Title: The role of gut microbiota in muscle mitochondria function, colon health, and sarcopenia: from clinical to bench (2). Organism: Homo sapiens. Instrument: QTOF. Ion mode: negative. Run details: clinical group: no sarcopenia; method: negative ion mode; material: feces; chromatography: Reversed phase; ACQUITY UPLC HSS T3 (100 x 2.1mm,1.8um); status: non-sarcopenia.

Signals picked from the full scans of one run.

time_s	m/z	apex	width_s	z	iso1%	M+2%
286	528.243	5.8e2	2	-	-	-
286	349.166	3.9e2	2	-	-	-
286	648.260	3.1e2	2	-	-	-
286	465.248	5.5e2	3	-	-	-
287	339.108	5.1e2	3	-	-	-
287	381.191	9.3e2	3	-	-	-
287	305.105	3.1e2	3	-	-	-
287	113.989	2.9e2	5	-	-	-
287	165.913	2.6e2	2	-	-	-
288	289.111	4.7e2	2	-	-	-
288	439.139	3.7e2	2	-	-	-
288	122.894	3.1e2	13	-	-	-
288	382.161	1.1e3	3	-	-	-
288	259.182	5.5e2	2	-	-	-
288	355.141	4.1e2	3	-	-	-
289	222.830	6.0e2	24	-	-	-
289	416.149	4.8e2	3	-	-	-
289	514.892	3.9e2	4	-	-	-
289	981.015	3.7e2	54	-	-	-
289	201.889	3.4e2	6	-	-	-
289	500.239	4.1e2	3	-	-	-
290	621.326	1.2e3	6	1	40	-
290	591.162	3.1e2	2	-	-	-
290	203.887	2.5e2	3	-	-	-
290	113.097	6.8e2	34	-	-	-
290	470.227	5.2e2	9	-	-	-
291	103.920	3.6e2	5	-	-	-
291	427.100	3.5e2	2	-	-	-
291	259.060	5.5e2	3	-	-	-
291	468.212	5.0e2	4	-	-	-
291	473.948	4.0e2	3	-	-	-
291	158.847	3.5e2	5	-	-	-
292	517.315	7.0e2	3	-	-	-
292	445.190	4.2e2	4	-	-	-
292	475.945	3.7e2	3	-	-	-
292	439.969	2.9e2	2	-	-	-
292	349.084	1.2e3	4	-	-	-
292	351.081	4.0e2	3	-	-	-
292	484.207	3.5e2	4	-	-	-
293	358.092	4.0e2	5	-	-	-
293	187.860	3.2e2	14	-	-	-
293	155.107	3.0e2	7	-	-	-
293	138.019	1.2e3	16	-	-	-
293	479.227	4.4e2	2	-	-	-
294	117.929	3.9e2	5	-	-	-
294	405.154	3.5e2	2	-	-	-
294	245.895	3.4e2	14	-	-	-
294	395.209	3.8e2	5	-	-	-
294	505.315	3.5e2	2	-	-	-
294	254.948	3.1e2	12	-	-	-
295	165.092	1.0e3	3	-	-	-
295	253.145	5.4e2	3	-	-	-
295	423.995	5.3e2	2	-	-	-
295	382.110	4.4e2	2	-	-	-
295	457.974	1.1e3	3	-	-	-
295	386.022	1.1e3	3	-	-	-
295	342.119	1.0e3	3	-	-	-
295	421.999	8.2e2	3	-	-	-
295	459.972	8.0e2	3	-	-	-
295	502.254	6.7e2	2	-	-	-
295	135.045	5.2e2	2	-	-	-
295	364.140	5.0e2	2	-	-	-
295	193.087	3.8e2	2	-	-	-
295	657.323	3.0e2	2	-	-	-
295	168.887	2.5e2	4	-	-	-
295	607.313	2.5e2	4	-	-	-
296	255.150	8.1e2	3	-	-	-
296	205.050	6.4e2	2	-	-	-
296	301.144	5.5e2	2	-	-	-
296	500.202	4.9e2	7	-	-	-
296	303.217	4.8e2	2	-	-	-
296	399.169	4.4e2	2	-	-	-
296	287.177	4.1e2	2	-	-	-
296	437.300	3.2e2	4	-	-	-
296	489.212	1.2e3	3	1	36	-
296	367.175	9.7e2	3	-	-	-
296	179.034	6.5e2	3	-	-	-
296	483.258	6.5e2	4	-	-	-
297	407.279	5.1e2	2	-	-	-
297	243.160	2.7e2	9	-	-	-
297	472.244	8.6e2	2	-	-	-
297	268.953	3.4e2	3	-	-	-
298	139.113	5.8e2	6	-	-	-
298	486.223	3.9e2	10	-	-	-
299	361.954	5.1e2	5	-	-	-
299	363.947	4.5e2	6	-	-	-
299	103.977	3.0e2	4	-	-	-
299	319.190	1.4e3	3	-	-	-
299	407.172	2.7e2	3	-	-	-
300	177.845	5.2e2	49	-	-	-
300	467.263	3.6e2	2	-	-	-
301	125.874	5.6e2	52	-	-	-
301	159.102	3.5e2	8	-	-	-
301	261.813	2.9e2	2	-	-	-
301	213.113	4.4e2	25	-	-	-
301	173.013	3.3e2	3	-	-	-
302	183.103	7.1e2	3	-	-	-
302	223.095	5.6e2	5	-	-	-
302	325.977	5.0e2	5	-	-	-
302	179.841	4.9e2	50	-	-	-
302	327.974	4.1e2	4	-	-	-
302	502.217	3.9e2	3	-	-	-
302	210.950	3.2e2	5	-	-	-
302	501.213	4.0e2	4	-	-	-
302	247.155	3.9e2	17	-	-	-
303	597.271	7.9e2	5	-	-	-
303	187.134	3.6e2	5	-	-	-
303	514.892	3.3e2	20	-	-	-
303	162.806	4.0e2	4	-	-	-
304	409.189	8.3e2	3	-	-	-
304	315.127	5.1e2	6	-	-	-
304	481.242	4.6e2	2	-	-	-
304	238.072	1.3e3	4	-	-	-
304	357.922	1.0e3	3	-	-	-
304	149.097	9.0e2	3	-	-	-
304	278.062	8.7e2	3	-	-	-
304	313.035	7.5e2	2	-	-	-
304	251.044	7.0e2	3	-	-	-
304	229.063	5.9e2	2	-	-	-
304	267.011	4.6e2	3	-	-	-
304	245.139	4.1e2	3	-	-	-
304	371.170	3.7e2	2	-	-	-
305	319.948	1.1e3	3	-	-	-
305	175.076	9.3e2	3	-	-	-
305	294.029	8.2e2	3	-	-	-
305	291.054	5.8e2	3	-	-	-
305	383.153	5.2e2	3	-	-	-
305	413.939	3.6e2	2	-	-	-
305	119.037	3.0e2	8	-	-	-
305	657.311	3.5e2	4	-	-	-
306	565.320	7.1e2	4	-	-	-
306	143.991	3.7e2	4	-	-	-
306	268.953	3.3e2	7	-	-	-
306	273.170	1.3e3	9	-	-	-
306	445.189	3.3e2	5	-	-	-
306	172.105	3.1e2	4	-	-	-
307	229.144	6.0e2	7	-	-	-
307	532.275	4.6e2	3	-	-	-
307	333.137	3.4e2	3	-	-	-
307	261.813	2.7e2	6	-	-	-
308	467.264	1.0e3	5	-	-	-
308	359.170	9.8e2	4	-	-	-
308	235.060	5.0e2	2	-	-	-
309	134.894	4.1e2	26	-	-	-
309	304.077	1.1e3	3	-	-	-
309	414.174	7.4e2	2	-	-	-
309	313.108	6.0e2	4	-	-	-
309	376.103	5.5e2	4	-	-	-
309	390.058	5.1e2	2	-	-	-
310	223.840	7.9e2	54	-	-	-
310	447.204	6.9e2	3	-	-	-
310	489.212	1.4e3	4	1	27	-
310	415.176	5.4e2	21	-	-	-
310	481.243	4.9e2	2	-	-	-
310	158.847	3.9e2	24	-	-	-
311	489.320	1.1e3	4	1	26	-
311	471.132	6.5e2	4	-	-	-
311	253.827	4.7e2	32	-	-	-
311	115.077	1.2e3	4	-	-	-
311	487.305	1.2e3	3	-	-	-
311	315.180	5.1e2	2	-	-	-
311	173.013	3.7e2	11	-	-	-
312	213.092	8.7e2	3	-	-	-
312	166.865	4.8e2	54	-	-	-
312	184.877	3.2e2	5	-	-	-
313	385.168	8.2e2	3	-	-	-
313	127.871	4.2e2	40	-	-	-
313	173.084	4.1e2	5	-	-	-
313	201.889	3.8e2	13	-	-	-
313	206.975	2.6e2	4	-	-	-
314	224.062	3.9e2	3	-	-	-
315	297.983	5.4e2	26	-	-	-
315	491.284	5.3e2	14	-	-	-
315	254.949	3.0e2	4	-	-	-
315	211.000	2.7e2	6	-	-	-
315	357.101	5.0e2	4	-	-	-
315	517.316	2.8e2	2	-	-	-
316	341.195	7.0e2	3	-	-	-
316	271.155	5.4e2	3	-	-	-
316	201.834	1.1e3	53	-	-	-
316	168.030	6.3e2	14	-	-	-
316	246.004	6.1e2	3	-	-	-
316	319.165	4.7e2	10	-	-	-
316	363.942	3.3e2	6	-	-	-
317	243.160	4.4e2	36	-	-	-
317	381.227	3.8e2	2	-	-	-
318	605.295	4.4e2	4	-	-	-
318	268.953	4.2e2	15	-	-	-
319	377.159	4.8e2	2	-	-	-
319	467.263	8.6e2	3	-	-	-
319	492.293	3.9e2	7	-	-	-
320	421.258	6.1e2	3	-	-	-
320	429.195	4.8e2	5	-	-	-
320	369.912	4.1e2	2	-	-	-
320	313.165	3.8e2	4	-	-	-
321	234.038	9.3e2	3	-	-	-
321	291.936	4.9e2	3	-	-	-
321	387.201	4.3e2	3	-	-	-
321	311.899	8.8e2	3	-	-	-
321	307.050	7.8e2	3	-	-	-
321	207.019	7.5e2	3	-	-	-
321	310.024	7.0e2	3	-	-	-
321	269.009	5.9e2	3	-	-	-
321	430.225	3.4e2	4	-	-	-
321	389.160	2.5e2	4	-	-	-
322	309.901	9.3e2	4	-	-	-
322	222.834	4.3e2	5	-	-	-
322	607.311	8.5e2	5	1	38	-
322	211.133	7.1e2	3	-	-	-
322	670.307	4.0e2	2	-	-	-
322	489.321	3.7e2	3	-	-	-
323	445.189	1.2e3	4	-	-	-
323	213.091	1.2e3	3	-	-	-
323	103.977	4.2e2	6	-	-	-
323	643.288	2.9e2	2	-	-	-
323	299.979	4.0e2	18	-	-	-
323	580.310	3.8e2	2	-	-	-
324	595.256	9.0e2	3	-	-	-
324	174.121	7.6e2	24	-	-	-
324	220.846	6.0e2	63	-	-	-
325	347.242	3.9e2	2	-	-	-
325	197.930	3.1e2	3	-	-	-
325	343.212	1.3e3	3	-	-	-
325	216.881	2.6e2	5	-	-	-
326	407.279	1.2e3	3	-	-	-
326	445.226	4.6e2	3	-	-	-
326	611.250	4.7e2	3	-	-	-
327	317.148	4.9e2	12	-	-	-
327	485.219	4.5e2	5	-	-	-
327	352.145	3.7e2	8	-	-	-
327	203.887	2.9e2	3	-	-	-
327	429.157	3.7e2	3	-	-	-
327	143.991	3.2e2	9	-	-	-
328	261.171	2.5e2	4	-	-	-
328	515.267	1.1e3	4	1	29	-
328	296.114	5.9e2	3	-	-	-
328	430.226	4.4e2	3	-	-	-
328	110.984	3.0e2	4	-	-	-
329	245.895	4.7e2	32	-	-	-
329	225.112	9.9e2	4	-	-	-
329	379.211	4.5e2	3	-	-	-
331	407.279	7.9e2	3	-	-	-
331	315.181	3.9e2	8	-	-	-
331	413.164	3.8e2	3	-	-	-
331	317.114	3.6e2	4	-	-	-
331	249.977	3.5e2	7	-	-	-
331	268.953	3.4e2	5	-	-	-
331	211.000	2.9e2	5	-	-	-
331	583.291	2.7e2	3	-	-	-
331	607.311	8.1e2	3	-	-	-
331	138.019	4.0e2	7	-	-	-
332	253.826	3.8e2	11	-	-	-
332	271.155	3.7e2	3	-	-	-
332	174.968	2.5e2	2	-	-	-
332	531.295	6.5e2	3	-	-	-
333	405.264	9.6e2	4	-	-	-
333	241.144	4.3e2	44	-	-	-
333	441.241	4.2e2	3	-	-	-
333	609.327	3.2e2	3	-	-	-
333	456.269	4.1e2	2	-	-	-
333	165.912	2.9e2	5	-	-	-
333	216.880	2.7e2	8	-	-	-
333	499.916	2.5e2	5	-	-	-
334	385.168	1.2e3	4	-	-	-
334	429.251	5.4e2	4	-	-	-
334	261.170	3.6e2	3	-	-	-
335	467.264	7.9e2	3	-	-	-
335	227.128	7.9e2	4	-	-	-
335	389.160	4.4e2	3	-	-	-
335	503.337	4.3e2	4	-	-	-
336	598.080	4.2e2	3	-	-	-
336	254.949	3.8e2	15	-	-	-
336	158.847	3.1e2	7	-	-	-
337	217.850	5.7e2	68	-	-	-
337	197.118	3.9e2	3	-	-	-
338	172.994	7.1e2	3	-	-	-
338	369.173	5.2e2	6	-	-	-
338	103.977	3.4e2	5	-	-	-
338	556.179	6.2e2	3	-	-	-
339	470.092	1.3e3	3	-	-	-
339	569.168	1.1e3	3	-	-	-
339	585.193	1.0e3	3	-	-	-
339	781.341	9.5e2	3	1	41	-
339	472.089	9.4e2	3	-	-	-
339	516.039	9.4e2	3	-	-	-
339	434.115	9.1e2	3	-	-	-
339	430.203	7.5e2	3	-	-	-
339	516.178	7.2e2	3	-	-	-
339	443.196	7.1e2	3	-	-	-
339	863.382	6.6e2	2	-	-	-
339	446.171	6.2e2	2	-	-	-
339	634.040	6.2e2	3	-	-	-
339	632.042	6.1e2	3	-	-	-
339	430.224	5.5e2	6	-	-	-
339	465.176	3.7e2	2	-	-	-
339	466.264	8.6e2	6	-	-	-
339	327.217	7.1e2	3	-	-	-
339	476.152	6.8e2	3	-	-	-
339	489.142	6.6e2	3	-	-	-
339	505.167	6.2e2	3	-	-	-
339	518.038	5.7e2	3	-	-	-
339	161.024	5.2e2	3	-	-	-
339	221.037	4.4e2	2	-	-	-
339	473.177	4.0e2	2	-	-	-
340	176.048	8.2e2	3	-	-	-
340	439.246	4.6e2	6	-	-	-
340	618.060	9.5e2	3	-	-	-
340	620.060	7.6e2	3	-	-	-
340	404.272	7.0e2	7	-	-	-
340	399.185	6.3e2	6	-	-	-
340	555.189	5.1e2	3	-	-	-
340	143.991	3.0e2	6	-	-	-
340	622.057	2.9e2	2	-	-	-
341	571.214	6.4e2	2	-	-	-
341	268.953	3.2e2	6	-	-	-
341	127.113	9.6e2	34	-	-	-
341	103.977	3.2e2	7	-	-	-
342	487.236	6.1e2	7	-	-	-
342	625.339	1.0e3	4	1	33	-
342	434.144	9.5e2	3	-	-	-
342	413.256	7.9e2	5	-	-	-
342	359.270	4.8e2	2	-	-	-
342	218.006	2.9e2	13	-	-	-
343	440.275	7.3e2	4	-	-	-
343	391.248	3.8e2	2	-	-	-
343	503.335	3.3e2	4	-	-	-
343	211.000	2.7e2	3	-	-	-
344	160.810	3.4e2	6	-	-	-
344	138.020	2.9e2	4	-	-	-
344	141.128	3.4e2	3	-	-	-
344	443.255	2.9e2	3	-	-	-
345	366.937	8.2e2	3	-	-	-
345	218.079	7.4e2	4	-	-	-
345	183.139	6.6e2	4	-	-	-
345	116.051	4.5e2	2	-	-	-
345	174.089	4.0e2	2	-	-	-
345	220.094	3.4e2	2	-	-	-
345	255.159	3.2e2	10	-	-	-
345	364.940	1.2e3	3	-	-	-
345	201.802	1.1e3	90	-	-	-
345	160.110	4.3e2	3	-	-	-
345	286.102	3.8e2	2	-	-	-
346	445.189	1.0e3	4	-	-	-
346	222.831	6.5e2	66	-	-	-
346	177.845	4.6e2	30	-	-	-
346	158.847	3.2e2	13	-	-	-
346	657.313	2.9e2	2	-	-	-
347	283.119	5.1e2	2	-	-	-
347	331.248	4.2e2	3	-	-	-
347	249.111	3.3e2	2	-	-	-
347	129.092	1.2e3	40	-	-	-
347	125.874	4.2e2	24	-	-	-
347	199.763	3.0e2	3	-	-	-
348	443.172	6.2e2	5	-	-	-
348	173.013	3.4e2	33	-	-	-
348	520.909	3.4e2	3	-	-	-
348	143.991	3.4e2	6	-	-	-
348	315.130	2.8e2	7	-	-	-
348	413.199	3.6e2	6	-	-	-
349	389.160	5.5e2	3	-	-	-
349	200.905	3.3e2	3	-	-	-
349	434.144	7.8e2	3	-	-	-
349	349.164	4.1e2	5	-	-	-
350	536.322	4.4e2	2	-	-	-
350	258.819	4.3e2	87	-	-	-
351	383.152	6.4e2	4	-	-	-
351	457.953	6.2e2	2	-	-	-
351	421.977	5.3e2	2	-	-	-
351	485.220	1.2e3	4	1	32	-
351	443.256	1.1e3	3	-	-	-
351	329.232	5.8e2	9	-	-	-
351	459.951	5.2e2	2	-	-	-
351	470.275	4.8e2	2	-	-	-
351	445.253	3.7e2	2	-	-	-
352	520.216	1.3e3	3	1	36	-
352	270.974	2.6e2	4	-	-	-
352	513.341	5.1e2	2	-	-	-
352	514.282	3.9e2	2	-	-	-
352	489.294	3.7e2	2	-	-	-
352	981.015	3.1e2	24	-	-	-
352	551.268	3.0e2	4	-	-	-
353	393.194	1.1e3	11	1	21	-
353	246.004	8.9e2	7	-	-	-
353	480.212	6.3e2	4	-	-	-
353	141.017	1.2e3	138	-	-	-
354	583.292	9.3e2	4	-	-	-
354	607.310	7.0e2	4	-	-	-
354	243.160	3.9e2	28	-	-	-
354	211.000	2.9e2	12	-	-	-
354	471.241	5.6e2	5	-	-	-
354	194.956	4.1e2	92	-	-	-
354	401.088	3.9e2	2	-	-	-
354	119.037	2.7e2	6	-	-	-
355	467.264	3.3e2	2	-	-	-
355	206.975	2.8e2	4	-	-	-
355	257.175	4.6e2	24	-	-	-
356	668.290	3.5e2	2	-	-	-
356	103.977	3.0e2	4	-	-	-
356	203.832	6.8e2	33	-	-	-
356	256.822	4.7e2	86	-	-	-
